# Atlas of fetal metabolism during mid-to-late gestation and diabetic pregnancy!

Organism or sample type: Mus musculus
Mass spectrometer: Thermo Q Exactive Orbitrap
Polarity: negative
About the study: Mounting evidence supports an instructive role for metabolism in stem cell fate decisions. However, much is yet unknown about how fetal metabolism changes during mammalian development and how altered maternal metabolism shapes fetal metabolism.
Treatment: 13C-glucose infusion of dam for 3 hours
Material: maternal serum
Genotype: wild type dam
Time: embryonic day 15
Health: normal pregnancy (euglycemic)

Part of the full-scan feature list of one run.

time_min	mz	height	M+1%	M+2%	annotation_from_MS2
1.45	653.298	3.5e6	33	-
1.45	885.546	2.8e6	43	-
1.45	971.569	2.2e6	60	21
1.45	762.504	1.0e6	59	-
1.45	465.302	9.9e5	-	-
1.49	697.288	7.5e6	39	9
1.49	866.552	4.7e6	54	20
1.49	325.183	3.7e6	19	-
1.49	485.252	2.8e6	-	-
1.49	818.552	2.3e6	49	23
1.49	842.551	1.7e6	48	23
1.49	894.582	1.4e6	52	20
1.49	485.233	1.3e6	-	-
1.49	121.321	1.2e6	-	-
1.49	547.237	1.0e6	-	-
1.49	339.198	1.0e6	-	-
1.49	485.132	8.8e5	-	-
1.49	870.582	8.6e5	62	-
1.49	547.421	8.0e5	-	-
1.49	367.356	7.9e5	27	-
1.49	486.173	7.0e5	-	-
1.49	846.582	6.2e5	57	-
1.54	485.280	5.0e8	32	5
1.54	547.280	1.3e8	33	7
1.54	283.263	9.9e7	19	2
1.54	329.247	2.0e6	31	-
1.54	485.564	1.9e6	29	-
1.54	280.135	1.7e6	23	-
1.54	470.255	1.6e6	49	-
1.54	255.341	1.5e6	-	-
1.54	484.989	1.5e6	35	-
1.54	255.272	1.3e6	-	-
1.54	469.247	1.2e6	-	-
1.54	311.294	8.4e5	-	-
1.54	298.941	7.0e5	-	-
1.54	307.263	6.7e5	-	-
1.58	255.232	3.2e8	17	1
1.58	279.232	1.2e8	20	-
1.58	281.247	8.3e7	19	-
1.58	327.231	1.5e7	24	5
1.58	277.216	1.5e7	19	-
1.58	447.132	1.4e7	20	-
1.58	303.232	6.3e6	24	-
1.58	311.167	3.8e6	20	-
1.58	280.208	3.0e6	23	-
1.58	227.162	2.8e6	16	-
1.58	227.236	2.5e6	-	-
1.58	269.248	2.3e6	20	-
1.58	280.389	2.2e6	17	-
1.58	227.292	1.7e6	-	-
1.58	251.200	1.7e6	-	-
1.58	227.108	1.3e6	-	-
1.58	135.043	1.3e6	-	-
1.58	305.247	1.2e6	-	-
1.58	267.232	1.2e6	-	-
1.58	283.316	7.3e5	-	-
1.58	280.329	7.2e5	-	-
1.58	331.263	6.6e5	-	-
1.58	428.206	5.8e5	-	-
1.63	280.263	5.5e8	20	2
1.63	227.200	3.8e8	15	1
1.63	253.216	2.8e7	19	7
1.63	282.279	1.2e7	21	-
1.63	342.263	6.5e6	21	-
1.63	449.148	5.1e6	22	-
1.63	324.253	3.7e6	19	-
1.63	241.216	2.8e6	19	-
1.63	308.294	2.7e6	21	-
1.63	255.188	2.3e6	17	-
1.63	485.171	2.1e6	-	-
1.63	241.180	1.9e6	-	-
1.63	225.185	1.9e6	-	-
1.63	508.471	1.7e6	46	-
1.63	255.243	1.3e6	-	-
1.63	301.216	1.3e6	-	-
1.63	297.151	1.3e6	-	-
1.63	298.237	1.2e6	-	-
1.63	269.211	1.2e6	-	-
1.63	237.148	1.2e6	-	-
1.63	271.226	1.2e6	-	-
1.63	536.501	1.1e6	-	-
1.63	297.242	1.1e6	-	-
1.63	223.169	1.1e6	-	-
1.63	249.185	1.0e6	-	-
1.63	213.184	1.0e6	-	-
1.63	412.187	8.5e5	-	-
1.63	322.237	8.2e5	-	-
1.63	251.128	8.0e5	-	-
1.63	279.182	7.7e5	-	-
1.63	275.200	7.4e5	-	-
1.63	239.200	7.1e5	-	-
1.63	326.268	7.0e5	-	-
1.63	279.285	6.7e5	-	-
1.63	281.197	6.2e5	-	-
1.63	270.206	5.8e5	-	-
1.63	281.301	5.7e5	-	-
1.68	278.248	6.8e7	19	5
1.68	254.248	2.9e7	17	1
1.68	385.177	6.5e6	19	4
1.68	199.169	4.4e6	14	-
1.68	205.158	4.4e6	20	-
1.68	280.279	4.3e6	-	-
1.68	265.107	4.3e6	21	-
1.68	280.213	4.2e6	18	-
1.68	292.227	4.2e6	18	-
1.68	296.258	4.2e6	20	-
1.68	385.164	4.0e6	25	-
1.68	280.276	2.5e6	-	-
1.68	227.240	2.4e6	-	-
1.68	355.166	2.3e6	23	-
1.68	294.242	2.2e6	20	-
1.68	239.164	2.0e6	-	-
1.68	211.132	2.0e6	-	-
1.68	213.148	1.8e6	-	-
1.68	255.125	1.4e6	-	-
1.68	197.153	1.3e6	-	-
1.68	70.066	1.3e6	-	-
1.68	185.153	1.2e6	-	-
1.68	269.138	1.2e6	-	-
1.68	340.248	1.1e6	-	-
1.68	276.232	1.1e6	-	-
1.68	301.200	1.1e6	-	-
1.68	209.117	1.0e6	-	-
1.68	255.280	1.0e6	-	-
1.68	145.049	9.5e5	-	-
1.68	280.294	9.4e5	-	-
1.68	315.216	9.3e5	-	-
1.68	215.164	7.6e5	-	-
1.68	280.302	6.8e5	-	-
1.68	280.228	6.8e5	-	-
1.68	412.174	6.3e5	-	-
1.68	248.079	6.1e5	-	-
1.68	265.143	6.0e5	-	-
1.72	314.269	9.4e6	19	-
1.72	310.237	4.0e6	22	-
1.72	280.140	2.6e6	-	-
1.72	253.143	2.5e6	-	-
1.72	226.216	2.0e6	-	-
1.72	171.137	2.0e6	-	-
1.72	227.111	1.9e6	-	-
1.72	401.159	1.8e6	28	-
1.72	308.222	1.7e6	24	-
1.72	287.185	1.0e6	-	-
1.72	484.999	9.9e5	-	-
1.72	187.132	9.2e5	-	-
1.72	485.571	8.4e5	-	-
1.72	169.122	8.3e5	-	-
1.72	243.195	6.5e5	-	-
1.72	183.137	6.2e5	-	-
1.72	313.237	6.2e5	-	-
1.72	306.206	6.0e5	-	-
1.77	417.154	1.0e7	23	4
1.77	312.253	7.6e6	20	-
1.77	584.354	5.4e6	34	7
1.77	157.122	5.3e6	7	-
1.77	628.323	2.4e6	35	9
1.77	280.319	2.3e6	-	-
1.77	604.323	1.8e6	33	-
1.77	524.275	1.3e6	39	-
1.77	280.199	9.7e5	-	-
1.77	280.325	9.2e5	-	-
1.77	198.185	8.6e5	-	-
1.77	582.339	8.4e5	-	-
1.77	480.307	7.8e5	28	-
1.77	240.159	6.6e5	-	-
1.82	580.323	3.6e6	32	-
1.82	328.248	3.5e6	-	-
1.82	321.042	3.5e6	13	-
1.82	155.106	1.7e6	-	-
1.82	280.217	1.7e6	-	-
1.82	452.276	1.6e6	31	-
1.82	326.232	1.3e6	-	-
1.82	149.106	7.4e5	-	-
1.82	184.133	6.5e5	-	-
1.82	433.149	6.0e5	-	-
1.86	556.323	1.4e7	31	8
1.86	233.075	8.5e6	19	-
1.86	148.951	5.8e6	-	-
1.86	143.106	3.6e6	8	-
1.86	467.158	2.4e6	22	-
1.86	199.006	2.2e6	10	-
1.86	363.216	9.3e5	-	-
1.86	409.234	7.8e5	-	-
1.86	242.175	6.4e5	-	-
1.90	361.200	2.5e7	23	3
1.90	345.205	8.4e6	21	-	Corticosterone, C21H30O4 [M-H]-
1.90	239.175	8.0e6	15	-
1.90	431.133	2.1e6	24	-
1.90	343.190	2.0e6	23	-
1.90	359.185	1.8e6	25	-
1.90	142.098	1.6e6	-	-
1.90	170.117	1.6e6	-	-
1.90	389.195	1.5e6	24	-
1.90	280.383	9.7e5	-	-
1.90	465.142	7.5e5	-	-
1.90	156.026	6.1e5	-	-
1.95	129.090	5.9e6	7	-
1.95	187.005	3.5e6	-	-
1.95	227.175	2.6e6	-	-
1.95	415.138	2.3e6	23	-
1.95	377.268	2.2e6	23	-
1.95	232.067	1.4e6	-	-
1.95	285.206	1.2e6	-	-
1.95	159.101	1.2e6	-	-
1.95	186.148	1.1e6	-	-
1.95	514.282	9.8e5	-	-
1.95	213.159	8.3e5	-	-
1.95	331.190	8.0e5	-	-
1.95	253.071	7.3e5	-	-
2.00	199.144	7.6e7	10	-
2.00	129.054	3.4e7	-	-
2.00	190.143	3.3e7	9	-
2.00	115.075	3.1e7	-	-
2.00	275.068	1.3e7	-	-
2.00	172.096	5.8e6	-	-
2.00	254.115	5.5e6	-	-
2.00	347.221	2.7e6	-	-
2.00	271.191	2.2e6	-	-
2.00	257.175	1.8e6	-	-
2.00	172.133	1.7e6	-	-
2.00	377.195	1.5e6	-	-
2.00	237.123	1.3e6	-	-
2.00	283.190	9.9e5	-	-
2.00	267.159	9.5e5	-	-
2.00	200.128	9.3e5	-	-
2.00	141.090	8.9e5	-	-
2.00	171.101	8.5e5	-	-
2.00	378.240	8.4e5	-	-
2.00	365.231	8.0e5	-	-
2.00	267.123	7.4e5	-	-
2.00	283.117	7.3e5	-	-
2.00	242.139	7.1e5	-	-
2.00	281.175	6.9e5	-	-
2.00	157.085	6.9e5	-	-
2.00	311.076	6.6e5	-	-
2.00	216.123	5.9e5	-	-
2.04	135.043	1.1e7	8	-
2.04	192.065	1.1e6	-	-
2.04	158.081	6.5e5	-	-
2.09	131.070	1.2e6	6	-
2.09	185.128	1.0e6	-	-
2.14	103.038	7.8e5	-	-
2.19	172.990	2.4e7	6	4
2.19	101.059	1.7e6	6	-
2.23	148.999	6.3e6	4	-
2.23	179.010	9.0e5	-	-
2.23	190.053	9.0e5	11	-
2.23	115.038	8.8e5	-	-
2.23	665.299	6.4e5	38	9
2.28	178.049	1.3e6	10	-
2.28	186.112	7.8e5	-	-
2.43	121.028	6.5e5	9	-
2.43	245.092	5.9e5	16	-
2.54	117.054	1.7e6	5	-
2.54	188.985	1.0e6	6	-
2.54	125.034	6.1e5	8	-
2.59	166.053	2.6e6	-	-
2.69	151.050	6.0e5	7	-
2.80	87.044	1.1e6	4	-
2.85	124.990	4.3e6	2	4
2.85	202.049	2.9e6	11	-
3.00	103.038	1.5e6	-	-
3.11	217.002	1.4e6	5	31
3.21	204.065	5.2e6	12	-
3.21	103.038	4.0e6	-	-
3.31	111.018	1.3e6	6	-
3.37	179.033	6.5e5	9	-
3.47	212.001	7.7e6	8	4
3.53	87.007	9.9e5	11	-
3.75	174.054	1.3e6	10	-
3.75	189.002	1.2e6	8	-
3.75	117.018	8.6e5	6	-
3.75	356.028	8.6e5	14	5
3.75	379.014	7.3e5	17	7
3.80	89.023	1.0e6	-	-
3.80	130.049	6.1e5	7	3
3.86	166.016	5.5e6	5	4
3.86	112.050	7.6e5	4	-
3.91	103.038	1.5e7	6	2
3.97	181.049	2.6e6	-	-
3.97	92.033	2.2e6	-	-
3.97	90.026	1.1e6	-	-
4.08	164.070	7.7e6	9	1
4.12	92.033	2.7e7	-	-
4.12	327.022	1.3e6	10	29
4.12	82.953	1.2e6	-	-
4.12	89.045	1.1e6	-	-
4.12	89.000	8.2e5	-	-
4.17	89.023	1.5e8	0	8
4.17	111.018	1.1e6	-	-
4.23	92.033	3.8e7	0	1
4.23	89.032	2.2e6	4	42
4.23	89.013	1.6e6	13	12
4.23	89.045	1.5e6	13	8
4.23	135.065	1.4e6	5	-
4.23	89.020	1.3e6	11	14
4.28	187.040	4.5e6	-	-
4.28	190.050	2.1e6	13	6
4.28	89.033	2.0e6	4	45
4.28	188.044	1.2e6	-	-
4.28	89.000	1.2e6	12	7
4.28	91.038	1.1e6	14	4
4.28	186.044	1.1e6	-	-
4.28	189.047	6.4e5	-	-
4.33	89.014	1.8e6	9	-
4.33	160.060	8.2e5	-	-
4.39	90.026	1.9e7	0	2
4.39	166.053	2.7e6	6	-
4.39	91.039	1.1e6	15	4
4.39	89.046	1.1e6	12	-
4.39	89.001	9.8e5	14	9
4.49	89.023	9.9e7	10	-
4.49	193.070	3.7e6	7	1
4.49	135.030	1.5e6	6	-
4.49	116.034	8.1e5	6	-
4.60	128.034	3.3e6	13	8
4.60	152.001	2.4e6	3	4
4.60	196.071	1.1e6	9	3
4.60	119.033	8.9e5	4	-
4.60	89.033	7.1e5	-	-
4.60	89.014	5.8e5	-	-
4.65	130.086	1.8e7	6	-
4.65	103.013	1.9e6	5	-
4.70	89.023	3.6e7	-	-
4.75	146.964	1.3e6	-	-
4.80	148.042	2.1e6	-	-
4.86	146.044	1.6e6	-	-
4.86	178.071	7.5e5	6	-
4.86	155.008	7.4e5	-	-
4.86	250.067	6.2e5	23	20
4.91	148.042	3.5e6	4	4
4.91	187.071	2.4e6	21	19
4.91	116.070	5.9e5	5	-
5.01	146.044	2.2e6	6	1
5.06	189.039	5.9e5	8	-
5.11	203.081	6.7e6	11	-
5.11	221.065	7.8e5	-	-
5.21	124.990	8.7e6	2	4
5.32	325.035	3.7e6	7	4
5.32	129.018	1.3e6	-	-
5.32	389.047	7.1e5	17	-
5.32	199.067	6.8e5	6	-
5.37	199.036	7.6e7	6	1
5.37	399.081	2.9e7	11	3
5.37	407.066	8.5e5	12	7
5.42	163.060	4.8e6	6	1
5.42	317.017	6.9e5	12	5
5.42	621.107	6.4e5	18	5
5.42	199.026	5.8e5	-	-
5.47	421.063	6.7e5	12	3
5.52	391.063	3.8e6	15	5
5.52	383.045	5.9e5	20	5
5.58	191.018	9.0e6	9	2
5.58	129.018	3.6e6	7	2
5.62	116.070	9.9e6	5	-
5.67	243.061	1.5e6	10	2	Pseudouridine, C9H12N2O6 [M-H]-
5.67	443.105	9.8e5	15	4
5.67	351.069	8.4e5	11	-
5.73	94.979	2.2e6	-	-
5.78	151.024	2.3e6	5	-
5.89	179.055	1.1e6	8	-
5.94	114.054	3.3e6	7	2
6.05	180.065	4.8e6	10	1
6.05	131.045	1.6e6	5	-
6.05	88.039	1.5e6	-	-
6.26	135.028	3.7e6	14	3
6.26	222.097	6.9e5	8	-
6.31	173.092	1.3e6	7	-
6.36	166.053	1.8e6	-	-
6.47	167.019	2.1e7	-	-
6.52	335.048	9.4e6	9	1	C10H7N8O6-
6.58	96.968	2.2e6	-	-
6.63	98.965	2.0e6	-	-
6.63	214.782	1.4e6	-	-
6.63	216.779	1.2e6	6	45
6.63	212.784	6.6e5	-	-
6.63	289.994	6.3e5	-	-
6.73	246.946	3.8e6	5	103
6.73	78.917	1.7e6	-	-
6.79	167.019	5.1e7	5	1
6.79	157.035	1.5e7	7	1
6.79	197.806	8.0e6	-	-
6.79	195.810	6.3e6	-	-
6.79	199.804	3.9e6	-	-
6.79	208.933	2.1e6	-	-
6.79	160.840	1.1e6	-	-
6.79	162.837	1.1e6	17	-
6.79	210.930	8.7e5	-	-
6.79	201.801	7.9e5	-	-
6.79	202.996	7.2e5	-	-
6.79	168.017	6.9e5	-	-
6.84	170.832	5.6e6	5	54
6.84	217.047	4.5e6	11	53
6.84	280.103	3.4e6	19	9
6.84	236.962	1.8e6	4	98
6.84	129.018	1.6e6	7	-
6.84	246.056	1.2e6	7	41
6.84	174.827	1.1e6	-	-
6.84	233.077	8.0e5	8	-
6.84	250.092	7.7e5	-	-
